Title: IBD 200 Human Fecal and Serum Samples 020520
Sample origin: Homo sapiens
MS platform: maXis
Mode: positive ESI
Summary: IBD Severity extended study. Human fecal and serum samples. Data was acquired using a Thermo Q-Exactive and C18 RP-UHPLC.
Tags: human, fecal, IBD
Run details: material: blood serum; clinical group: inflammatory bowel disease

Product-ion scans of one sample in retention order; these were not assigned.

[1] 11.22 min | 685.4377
MZ: [683.592, 685.435]
RelativeIntensity: [1, 100]

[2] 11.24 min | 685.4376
MZ: [685.436]
RelativeIntensity: [100]

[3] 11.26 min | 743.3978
MZ: [80.948, 360.226, 685.438, 686.436, 687.433]
RelativeIntensity: [4, 5, 100, 56, 15]

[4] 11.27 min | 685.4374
MZ: [685.436]
RelativeIntensity: [100]

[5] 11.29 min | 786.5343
MZ: [122.096, 124.087, 125.090, 184.074, 495.263, 551.328, 552.335, 607.396, 608.392, 623.501, 645.487, 663.454, 664.456, 743.462]
RelativeIntensity: [28, 100, 6, 87, 6, 21, 13, 24, 13, 5, 9, 34, 15, 5]

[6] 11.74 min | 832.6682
MZ: [237.108, 351.162, 369.176, 449.199, 490.858, 563.003, 832.665]
RelativeIntensity: [4, 5, 4, 4, 4, 4, 100]

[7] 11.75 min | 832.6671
MZ: [81.033, 123.036, 286.906, 332.988, 776.594, 832.664]
RelativeIntensity: [5, 4, 4, 4, 5, 100]

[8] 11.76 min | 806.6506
MZ: [146.981, 184.069, 252.272, 264.270, 625.516, 626.521, 631.608, 667.523, 749.507, 750.511, 806.650]
RelativeIntensity: [4, 6, 6, 7, 14, 6, 5, 5, 13, 7, 100]

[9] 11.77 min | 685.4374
MZ: [80.949, 123.040, 177.092, 195.069, 683.360, 683.552, 683.629, 685.438]
RelativeIntensity: [4, 3, 2, 2, 2, 3, 3, 100]

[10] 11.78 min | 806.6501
MZ: [86.097, 146.982, 229.103, 625.517, 749.508, 806.649]
RelativeIntensity: [4, 10, 3, 12, 7, 100]

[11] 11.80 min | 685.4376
MZ: [80.950, 169.084, 249.106, 309.169, 329.178, 352.179, 357.154, 359.130, 365.153, 683.363, 683.438, 683.552, 683.630, 685.434]
RelativeIntensity: [3, 2, 2, 3, 2, 2, 3, 3, 2, 4, 4, 2, 4, 100]

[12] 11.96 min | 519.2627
MZ: [80.948, 90.977, 123.042, 158.965, 175.032, 181.085, 207.131, 237.112, 251.087, 277.145, 293.134, 517.282, 517.374, 519.264]
RelativeIntensity: [8, 17, 13, 8, 6, 8, 5, 5, 6, 8, 6, 5, 35, 100]

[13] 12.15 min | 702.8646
MZ: [90.977, 158.964, 184.073, 226.952, 227.960, 294.940, 362.926, 430.915]
RelativeIntensity: [6, 13, 14, 100, 3, 5, 22, 10]

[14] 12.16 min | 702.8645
MZ: [90.977, 158.963, 184.074, 185.069, 226.952, 294.938, 296.875, 362.927, 430.913, 498.898]
RelativeIntensity: [6, 12, 40, 2, 100, 9, 2, 14, 11, 2]

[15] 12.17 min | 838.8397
MZ: [86.096, 158.964, 184.073, 226.952, 362.929, 430.915, 652.601, 653.600, 654.616, 776.591, 777.598, 778.610, 835.666, 836.669]
RelativeIntensity: [14, 16, 41, 53, 36, 24, 80, 18, 17, 99, 57, 20, 100, 56]

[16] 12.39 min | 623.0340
MZ: [269.933, 289.942, 331.956, 393.972, 413.975, 415.973, 455.988, 457.985, 475.994, 477.989, 540.006, 541.007, 558.015, 623.032]
RelativeIntensity: [4, 5, 7, 11, 7, 9, 15, 4, 15, 28, 71, 9, 24, 100]

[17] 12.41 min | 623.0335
MZ: [289.943, 331.955, 351.960, 393.970, 413.976, 415.972, 455.987, 457.982, 475.994, 477.990, 540.005, 541.010, 558.017, 623.031]
RelativeIntensity: [4, 9, 4, 12, 11, 9, 12, 5, 20, 32, 78, 10, 24, 100]
